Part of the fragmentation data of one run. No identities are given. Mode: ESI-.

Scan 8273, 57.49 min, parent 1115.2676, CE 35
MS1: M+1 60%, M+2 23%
{"ms2": {"445.2508": 2254,"447.7896": 2178,"707.3853": 4782,"833.5767": 2047,"876.3436": 2073,"1027.2103": 5673,"1029.1064": 9652,"1056.2080": 2546,"1057.3781": 1907,"1072.9521": 9999}}

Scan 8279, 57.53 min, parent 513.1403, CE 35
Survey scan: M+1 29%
{"ms2": {"163.0562": 4665,"164.1048": 612,"325.1515": 613,"349.1592": 9999,"350.1852": 3381,"469.1874": 2773,"470.3069": 1600}}

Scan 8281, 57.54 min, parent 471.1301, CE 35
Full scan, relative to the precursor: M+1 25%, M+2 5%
{"ms2": {"145.0487": 903,"163.0833": 5414,"307.0636": 9999,"325.1490": 3479,"427.2597": 2790}}

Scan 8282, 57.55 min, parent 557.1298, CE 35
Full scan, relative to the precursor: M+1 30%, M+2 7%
{"ms2": {"513.2776": 1337,"514.2492": 9452,"515.1107": 9999}}

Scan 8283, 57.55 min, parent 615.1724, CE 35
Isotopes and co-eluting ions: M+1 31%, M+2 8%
{"ms2": {"307.2079": 1788,"425.1546": 1040,"427.3099": 4899,"451.2604": 1899,"469.1687": 9999,"471.1282": 8769,"509.2809": 2191,"513.0932": 2459,"553.1006": 2114,"571.0984": 1010}}

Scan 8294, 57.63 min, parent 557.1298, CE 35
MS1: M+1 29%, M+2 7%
{"ms2": {"513.0916": 9999}}

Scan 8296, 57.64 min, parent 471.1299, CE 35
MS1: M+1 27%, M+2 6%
{"ms2": {"144.9950": 591,"163.0059": 6308,"307.0777": 9999,"325.2308": 4956,"427.1737": 3625}}

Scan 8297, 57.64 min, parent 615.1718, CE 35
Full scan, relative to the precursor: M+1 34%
{"ms2": {"307.1979": 1687,"425.2472": 1440,"427.2286": 5209,"451.1812": 2049,"469.1816": 9999,"471.1688": 8759,"509.2702": 1943,"513.1150": 2739,"553.1992": 1931,"571.2764": 952}}

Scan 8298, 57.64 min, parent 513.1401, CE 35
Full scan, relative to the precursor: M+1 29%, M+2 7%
{"ms2": {"163.0323": 5986,"164.1051": 2551,"325.2070": 569,"326.1607": 568,"349.1227": 8910,"350.1268": 9999,"469.1722": 1113,"470.2073": 5561}}

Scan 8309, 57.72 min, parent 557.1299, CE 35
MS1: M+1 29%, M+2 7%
{"ms2": {"513.1514": 9999}}

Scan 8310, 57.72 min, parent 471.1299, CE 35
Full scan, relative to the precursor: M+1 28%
{"ms2": {"144.9953": 642,"162.9831": 5634,"307.1303": 9999,"325.1468": 5273,"427.2242": 2968}}

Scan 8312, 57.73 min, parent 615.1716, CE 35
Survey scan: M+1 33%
{"ms2": {"307.1739": 1974,"425.2803": 1409,"427.1784": 5478,"451.2263": 2370,"469.2045": 9999,"471.1676": 8808,"509.2474": 1748,"513.1855": 2439,"553.2641": 1981,"571.2875": 1057}}

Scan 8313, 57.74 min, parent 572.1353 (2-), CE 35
{"ms2": {"427.1927": 722,"471.1503": 5405,"472.2470": 750,"539.1071": 2051,"551.3423": 632,"587.2238": 1479,"605.2241": 9999,"606.1754": 1182,"629.2562": 1210,"673.0641": 2195}}

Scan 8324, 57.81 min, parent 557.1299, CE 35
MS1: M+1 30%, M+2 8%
{"ms2": {"513.1660": 9999}}

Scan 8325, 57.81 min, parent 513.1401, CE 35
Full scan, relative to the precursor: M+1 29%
{"ms2": {"163.0545": 4675,"325.2779": 516,"349.1129": 9999,"469.2028": 3525}}

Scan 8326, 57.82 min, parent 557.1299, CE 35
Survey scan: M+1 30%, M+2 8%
{"ms2": {"513.1207": 9999}}

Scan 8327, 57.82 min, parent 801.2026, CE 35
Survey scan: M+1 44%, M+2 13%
{"ms2": {"665.2493": 1568,"771.3370": 6015,"783.1963": 9999}}

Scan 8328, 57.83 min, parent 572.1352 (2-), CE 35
{"ms2": {"427.2216": 1797,"471.1913": 7670,"472.1953": 1328,"495.1152": 758,"539.0444": 2435,"587.2857": 1445,"605.1877": 9999,"606.3101": 1030,"629.2808": 987,"673.0793": 2237}}

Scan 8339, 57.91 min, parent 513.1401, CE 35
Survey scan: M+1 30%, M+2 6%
{"ms2": {"162.9601": 4397,"325.2519": 568,"349.0904": 9999,"469.2772": 3393}}

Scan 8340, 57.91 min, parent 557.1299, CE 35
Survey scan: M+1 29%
{"ms2": {"513.1249": 9999,"514.0968": 529}}

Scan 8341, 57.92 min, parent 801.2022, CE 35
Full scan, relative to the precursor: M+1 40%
{"ms2": {"665.2533": 1540,"771.1790": 6264,"782.6615": 586,"783.2687": 9999}}

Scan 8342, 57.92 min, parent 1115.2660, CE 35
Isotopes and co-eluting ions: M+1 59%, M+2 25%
{"ms2": {"1027.1387": 9999,"1071.0146": 1878}}

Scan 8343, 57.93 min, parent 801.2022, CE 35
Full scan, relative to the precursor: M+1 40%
{"ms2": {"285.1358": 438,"665.2289": 2734,"666.1943": 1046,"771.2060": 4743,"772.2440": 6035,"783.2256": 8783,"784.1711": 9999}}

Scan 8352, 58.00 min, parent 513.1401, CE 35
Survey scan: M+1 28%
{"ms2": {"162.9967": 4087,"325.1487": 644,"349.2244": 9999,"469.1607": 3784}}

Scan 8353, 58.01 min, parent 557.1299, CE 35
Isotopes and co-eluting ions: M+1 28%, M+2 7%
{"ms2": {"513.1829": 9999,"514.2583": 845}}

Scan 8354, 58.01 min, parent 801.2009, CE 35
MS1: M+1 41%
{"ms2": {"665.2398": 1669,"771.0945": 5917,"783.1752": 9999}}

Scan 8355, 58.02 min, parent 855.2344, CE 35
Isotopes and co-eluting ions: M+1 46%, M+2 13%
{"ms2": {"769.2065": 571,"811.1047": 9999,"837.1646": 482}}

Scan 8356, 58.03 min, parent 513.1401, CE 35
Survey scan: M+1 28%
{"ms2": {"163.0264": 5820,"164.0579": 2068,"325.1506": 579,"326.1556": 653,"349.2072": 8373,"350.1937": 9999,"469.1994": 950,"470.3226": 6703}}

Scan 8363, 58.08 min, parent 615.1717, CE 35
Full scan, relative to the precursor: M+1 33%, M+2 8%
{"ms2": {"307.1169": 1683,"425.2278": 1033,"427.2766": 4587,"451.2297": 2156,"469.1635": 9315,"471.1249": 9999,"509.1871": 1752,"513.1230": 2536,"553.2161": 1720,"571.3189": 880}}

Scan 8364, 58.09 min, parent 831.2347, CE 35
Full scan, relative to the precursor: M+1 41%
{"ms2": {"654.5772": 742,"655.4886": 944,"770.5069": 689,"786.6946": 1215,"787.3324": 9999,"808.8729": 463,"812.6198": 412,"813.3980": 562}}

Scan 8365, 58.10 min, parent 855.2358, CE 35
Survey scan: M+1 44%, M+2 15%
{"ms2": {"585.3183": 400,"811.2014": 9999,"836.4019": 978}}

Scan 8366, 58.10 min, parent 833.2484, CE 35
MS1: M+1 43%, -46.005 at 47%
{"ms2": {"789.1707": 9999}}

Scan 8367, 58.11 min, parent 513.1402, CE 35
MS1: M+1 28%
{"ms2": {"162.9870": 4943,"163.9519": 2219,"325.2622": 454,"349.1599": 6572,"350.1232": 9999,"469.1564": 1410,"470.2342": 5522,"491.9517": 679}}

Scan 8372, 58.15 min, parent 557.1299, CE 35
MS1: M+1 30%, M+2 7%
{"ms2": {"513.2260": 9999}}

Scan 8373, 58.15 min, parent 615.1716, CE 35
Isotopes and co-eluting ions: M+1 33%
{"ms2": {"307.1899": 1566,"349.2371": 763,"425.2304": 755,"427.2808": 3530,"451.1927": 1357,"469.2270": 6889,"471.1171": 9999,"509.3223": 1412,"513.0675": 2070,"553.2809": 1467}}

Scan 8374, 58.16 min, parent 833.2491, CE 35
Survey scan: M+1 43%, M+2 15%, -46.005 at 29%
{"ms2": {"788.6667": 2505,"789.3355": 9999}}

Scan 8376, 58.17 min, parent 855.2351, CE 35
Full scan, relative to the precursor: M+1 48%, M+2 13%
{"ms2": {"587.1476": 633,"605.1056": 616,"811.0705": 9999}}

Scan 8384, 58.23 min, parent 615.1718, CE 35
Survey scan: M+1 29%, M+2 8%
{"ms2": {"307.1285": 1251,"325.1694": 698,"349.1838": 676,"427.2198": 3235,"451.1647": 1341,"469.1752": 5556,"471.1517": 9999,"509.2386": 908,"513.1348": 2112,"553.2928": 1477}}

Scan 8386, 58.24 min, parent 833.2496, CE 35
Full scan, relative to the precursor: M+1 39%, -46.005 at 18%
{"ms2": {"789.2698": 9999}}

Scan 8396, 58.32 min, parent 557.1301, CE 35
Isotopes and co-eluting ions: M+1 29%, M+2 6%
{"ms2": {"513.1165": 9999}}

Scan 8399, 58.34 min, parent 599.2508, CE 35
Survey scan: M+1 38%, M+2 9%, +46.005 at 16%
{"ms2": {"509.3392": 809,"527.3343": 1174,"555.3236": 9999,"581.3269": 2337}}

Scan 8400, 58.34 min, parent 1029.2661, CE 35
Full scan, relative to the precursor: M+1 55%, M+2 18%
{"ms2": {"985.1174": 9999}}

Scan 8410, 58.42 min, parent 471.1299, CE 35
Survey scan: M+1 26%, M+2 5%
{"ms2": {"145.0119": 656,"162.9873": 6176,"307.1024": 9999,"325.1043": 6386,"427.2149": 3752}}

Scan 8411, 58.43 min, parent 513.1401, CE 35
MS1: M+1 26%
{"ms2": {"162.9745": 3911,"325.2576": 493,"349.1694": 9999,"469.2129": 4257}}

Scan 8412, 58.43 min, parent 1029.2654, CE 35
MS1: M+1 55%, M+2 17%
{"ms2": {"985.1609": 9999}}

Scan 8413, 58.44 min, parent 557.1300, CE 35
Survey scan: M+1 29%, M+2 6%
{"ms2": {"513.1934": 9999,"514.1514": 1764}}

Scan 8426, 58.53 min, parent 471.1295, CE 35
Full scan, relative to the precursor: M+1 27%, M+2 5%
{"ms2": {"145.0278": 504,"163.0383": 6396,"164.0068": 1570,"307.1144": 9999,"308.1200": 4980,"325.1162": 5947,"326.1245": 3132,"427.1928": 2171,"428.1553": 2156}}

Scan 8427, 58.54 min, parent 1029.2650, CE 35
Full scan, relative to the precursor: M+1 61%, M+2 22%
{"ms2": {"985.1577": 9999}}

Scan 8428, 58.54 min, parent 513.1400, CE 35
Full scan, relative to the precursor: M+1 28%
{"ms2": {"162.9523": 4133,"325.0912": 601,"349.0872": 9999,"469.2021": 5375}}

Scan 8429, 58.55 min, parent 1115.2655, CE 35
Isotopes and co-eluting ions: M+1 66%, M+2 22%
{"ms2": {"1027.1562": 9999,"1071.1160": 1974}}

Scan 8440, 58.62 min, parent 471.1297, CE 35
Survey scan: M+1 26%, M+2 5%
{"ms2": {"145.0847": 531,"162.9944": 5873,"164.0674": 1470,"307.1134": 9999,"308.2365": 3999,"325.1090": 6318,"326.1328": 2732,"427.1750": 2024,"428.2563": 1913}}

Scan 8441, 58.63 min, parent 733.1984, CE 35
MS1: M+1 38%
{"ms2": {"545.2535": 1056,"546.3411": 480,"563.3215": 1350,"587.1938": 647,"686.3133": 405,"689.0848": 9999,"702.0732": 406,"714.3314": 718,"715.2701": 996}}

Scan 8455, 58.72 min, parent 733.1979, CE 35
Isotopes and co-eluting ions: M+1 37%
{"ms2": {"423.3081": 4453,"427.4478": 4538,"446.1315": 5546,"545.2142": 8866,"563.3698": 7280,"564.0515": 9999,"687.2810": 4504,"689.3915": 7870,"690.4925": 8012,"697.9792": 4763}}

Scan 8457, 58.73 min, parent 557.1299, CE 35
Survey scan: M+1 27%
{"ms2": {"513.1143": 9999,"535.1185": 516}}

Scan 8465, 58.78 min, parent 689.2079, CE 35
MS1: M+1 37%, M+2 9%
{"ms2": {"587.1851": 9999,"605.1537": 443}}

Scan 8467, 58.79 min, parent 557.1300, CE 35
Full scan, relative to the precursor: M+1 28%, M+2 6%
{"ms2": {"513.1489": 9999,"535.1088": 537}}

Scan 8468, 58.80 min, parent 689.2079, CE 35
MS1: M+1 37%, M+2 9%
{"ms2": {"587.2480": 9999,"588.1869": 1416,"605.1929": 417}}

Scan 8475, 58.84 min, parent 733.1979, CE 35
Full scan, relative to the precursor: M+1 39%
{"ms2": {"426.2507": 3315,"546.2448": 3811,"603.4492": 5102,"644.2938": 2839,"687.1866": 2822,"689.7786": 7040,"690.4156": 9159,"701.3254": 4130,"703.2910": 2737,"715.2114": 9999}}

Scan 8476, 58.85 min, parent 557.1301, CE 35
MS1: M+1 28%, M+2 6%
{"ms2": {"513.1296": 9999}}

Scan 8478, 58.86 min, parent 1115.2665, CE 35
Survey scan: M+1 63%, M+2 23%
{"ms2": {"1027.2168": 9999,"1071.0350": 1931}}

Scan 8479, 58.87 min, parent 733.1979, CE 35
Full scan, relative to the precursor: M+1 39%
{"ms2": {"367.1702": 3181,"528.4079": 3654,"531.4576": 3369,"569.3026": 5634,"624.2961": 3972,"632.3900": 2827,"633.4583": 2566,"673.2445": 3288,"691.2548": 9999,"717.4070": 2641}}

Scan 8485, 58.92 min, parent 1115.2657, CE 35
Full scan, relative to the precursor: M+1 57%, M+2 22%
{"ms2": {"1027.1509": 9999,"1070.3848": 464,"1071.1035": 1763}}

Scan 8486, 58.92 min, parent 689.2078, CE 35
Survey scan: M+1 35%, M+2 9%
{"ms2": {"587.2256": 9999,"588.2033": 1659,"605.1602": 542}}

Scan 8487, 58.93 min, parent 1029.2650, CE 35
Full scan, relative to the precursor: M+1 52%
{"ms2": {"985.1841": 9999}}

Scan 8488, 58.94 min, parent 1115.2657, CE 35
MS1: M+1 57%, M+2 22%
{"ms2": {"1027.6016": 1996,"1028.3013": 9999,"1071.0455": 542,"1072.0199": 2102}}

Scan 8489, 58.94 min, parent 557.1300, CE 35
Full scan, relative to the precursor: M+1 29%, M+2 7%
{"ms2": {"513.1318": 9999,"514.1065": 3073,"535.0193": 536,"535.6277": 456}}

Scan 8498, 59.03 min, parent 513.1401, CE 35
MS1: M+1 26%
{"ms2": {"163.0240": 4675,"349.2166": 9999,"367.2211": 2563,"409.2361": 488,"469.2464": 3557}}

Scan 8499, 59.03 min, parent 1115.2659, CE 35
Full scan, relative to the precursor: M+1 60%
{"ms2": {"986.2219": 425,"1027.6741": 3054,"1028.3396": 9999,"1071.9609": 3974}}

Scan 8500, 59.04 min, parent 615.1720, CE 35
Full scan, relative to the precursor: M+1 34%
{"ms2": {"307.0606": 1308,"325.1315": 631,"427.2382": 2614,"451.2248": 807,"469.1614": 4707,"471.2474": 9999,"509.1844": 603,"513.1005": 1759,"553.1038": 1391,"571.1566": 589}}

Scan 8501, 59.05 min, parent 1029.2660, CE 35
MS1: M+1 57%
{"ms2": {"985.2330": 9999}}

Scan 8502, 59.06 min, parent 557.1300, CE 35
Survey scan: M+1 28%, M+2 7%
{"ms2": {"513.1661": 9999,"514.1370": 3288,"535.4010": 557}}

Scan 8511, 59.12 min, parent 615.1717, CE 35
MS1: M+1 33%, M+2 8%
{"ms2": {"307.1578": 1052,"325.2761": 583,"349.1371": 504,"427.2925": 1914,"451.2148": 628,"469.2040": 2676,"471.1940": 9999,"513.1386": 1438,"553.2060": 903}}

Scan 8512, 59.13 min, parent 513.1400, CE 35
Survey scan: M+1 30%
{"ms2": {"162.9740": 4751,"349.2180": 9999,"367.2223": 2632,"409.1243": 688,"469.2721": 3620}}

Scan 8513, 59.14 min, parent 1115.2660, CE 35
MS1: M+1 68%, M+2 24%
{"ms2": {"1027.3198": 862,"1028.1737": 9999,"1071.3044": 759,"1072.0608": 2364}}

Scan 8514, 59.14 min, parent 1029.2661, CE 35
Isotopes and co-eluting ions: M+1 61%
{"ms2": {"985.1023": 9999}}

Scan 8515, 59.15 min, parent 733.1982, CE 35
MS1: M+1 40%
{"ms2": {"570.2103": 1575,"571.3953": 1223,"587.2999": 2036,"605.2484": 2942,"611.1822": 1288,"647.3427": 1205,"687.3894": 1960,"688.9474": 9999,"714.2774": 1549,"715.2975": 2959}}

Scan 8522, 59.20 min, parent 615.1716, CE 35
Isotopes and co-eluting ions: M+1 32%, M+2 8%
{"ms2": {"307.1097": 1033,"325.1697": 534,"349.3024": 406,"427.2869": 1553,"451.2722": 563,"469.2546": 2607,"471.1369": 9999,"513.1855": 1623,"553.1507": 810}}

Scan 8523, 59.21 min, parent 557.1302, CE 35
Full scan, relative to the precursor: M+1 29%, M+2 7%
{"ms2": {"393.2081": 433,"513.1130": 9999}}

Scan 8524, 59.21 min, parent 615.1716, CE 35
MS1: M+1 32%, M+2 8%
{"ms2": {"307.1659": 691,"308.1957": 717,"428.3091": 1341,"452.2445": 618,"469.3013": 1243,"470.3683": 2773,"471.3442": 3086,"472.1869": 9999,"514.2737": 1589,"554.1437": 1394}}

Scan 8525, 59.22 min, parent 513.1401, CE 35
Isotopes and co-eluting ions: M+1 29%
{"ms2": {"162.9796": 4616,"325.1779": 430,"349.1266": 9999,"367.1387": 1964,"409.2339": 1187,"469.1971": 4011}}

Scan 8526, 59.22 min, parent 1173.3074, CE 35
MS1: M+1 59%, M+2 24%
{"ms2": {"469.2343": 465,"1129.1409": 9999}}

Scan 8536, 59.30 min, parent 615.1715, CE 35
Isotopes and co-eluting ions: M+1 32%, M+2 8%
{"ms2": {"307.1349": 682,"308.2540": 545,"428.2058": 1589,"452.0497": 547,"469.1826": 711,"470.2468": 1924,"471.1633": 3120,"472.1385": 9999,"514.1680": 1691,"554.1660": 1226}}

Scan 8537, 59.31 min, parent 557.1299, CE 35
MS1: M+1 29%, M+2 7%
{"ms2": {"393.2288": 488,"513.0989": 9999}}

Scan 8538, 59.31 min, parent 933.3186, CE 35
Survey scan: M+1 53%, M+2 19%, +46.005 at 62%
{"ms2": {"397.1411": 504,"415.2378": 828,"623.2147": 565,"739.2885": 462,"757.2438": 9999,"771.1776": 413,"799.2003": 5732,"889.3138": 965}}

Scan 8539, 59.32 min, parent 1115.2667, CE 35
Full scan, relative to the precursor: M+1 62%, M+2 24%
{"ms2": {"985.1715": 550,"1027.1360": 9999,"1070.9186": 2212}}

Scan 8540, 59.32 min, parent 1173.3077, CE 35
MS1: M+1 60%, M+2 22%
{"ms2": {"1087.1135": 480,"1129.1289": 9999}}

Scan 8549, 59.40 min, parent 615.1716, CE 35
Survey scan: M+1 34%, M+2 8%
{"ms2": {"307.1232": 685,"308.1511": 669,"427.4813": 725,"428.2274": 1349,"469.1870": 799,"470.2542": 2159,"471.1757": 2666,"472.2062": 9999,"514.2742": 1743,"554.2670": 1006}}

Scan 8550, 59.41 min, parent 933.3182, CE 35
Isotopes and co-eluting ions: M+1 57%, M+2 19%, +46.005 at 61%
{"ms2": {"397.2683": 460,"415.3285": 717,"623.2209": 423,"739.3228": 552,"757.2598": 9999,"771.3696": 412,"799.2314": 5683,"889.3355": 891}}

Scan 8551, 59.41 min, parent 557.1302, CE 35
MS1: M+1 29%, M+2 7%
{"ms2": {"513.1557": 9999}}

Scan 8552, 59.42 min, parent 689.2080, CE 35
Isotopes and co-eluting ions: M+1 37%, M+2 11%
{"ms2": {"545.2969": 1468,"587.2281": 8110,"629.2068": 1136,"647.1929": 9999}}

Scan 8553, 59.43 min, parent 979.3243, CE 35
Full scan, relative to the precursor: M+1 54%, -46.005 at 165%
{"ms2": {"433.4679": 2815,"563.1116": 3855,"619.0424": 3764,"866.4235": 3637,"931.3671": 4545,"945.6176": 3896,"947.3113": 3791,"951.2722": 4353,"957.3508": 3859,"961.3997": 9999}}

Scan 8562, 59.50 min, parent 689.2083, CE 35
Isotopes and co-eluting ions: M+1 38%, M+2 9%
{"ms2": {"545.2253": 1539,"587.1644": 7470,"629.3162": 1164,"647.2245": 9999}}

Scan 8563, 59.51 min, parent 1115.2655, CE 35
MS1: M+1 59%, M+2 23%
{"ms2": {"1027.2299": 9999,"1070.9283": 1604}}

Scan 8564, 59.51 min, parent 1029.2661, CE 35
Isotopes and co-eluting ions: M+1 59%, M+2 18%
{"ms2": {"985.1013": 9999}}

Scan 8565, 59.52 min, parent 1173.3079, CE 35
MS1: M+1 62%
{"ms2": {"1129.1256": 9999}}

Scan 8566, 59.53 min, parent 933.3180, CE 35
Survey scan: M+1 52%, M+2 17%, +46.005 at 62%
{"ms2": {"397.1434": 488,"415.1763": 833,"623.2143": 456,"739.3974": 460,"757.3314": 9999,"799.2417": 5932,"889.3707": 1034}}

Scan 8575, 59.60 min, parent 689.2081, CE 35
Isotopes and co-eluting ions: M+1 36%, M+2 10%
{"ms2": {"545.2086": 1328,"587.2216": 7514,"629.2767": 1058,"647.2193": 9999}}

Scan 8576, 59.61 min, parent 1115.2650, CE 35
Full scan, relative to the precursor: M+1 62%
{"ms2": {"1027.0952": 9999,"1071.0405": 1694}}

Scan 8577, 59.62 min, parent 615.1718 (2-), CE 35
{"ms2": {"307.1836": 1220,"325.1558": 902,"427.2271": 2561,"451.1279": 1031,"469.2095": 5444,"471.2218": 9999,"513.1762": 1734,"542.1415": 911,"553.0807": 1305,"761.1757": 1213}}

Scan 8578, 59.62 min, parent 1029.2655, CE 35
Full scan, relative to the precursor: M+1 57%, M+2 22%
{"ms2": {"291.1393": 449,"985.1458": 9999}}

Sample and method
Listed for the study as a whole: Petroselinum crispum, blank sample
Instrument: LTQ-FT (Thermo Fisher Scientific)
This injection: treatment: greenhouse grown, 34S labeled; tissue: shoot; cultivar: Paramount; organism: Petroselinum crispum
Study: LC-MS analysis of parsley
Accession: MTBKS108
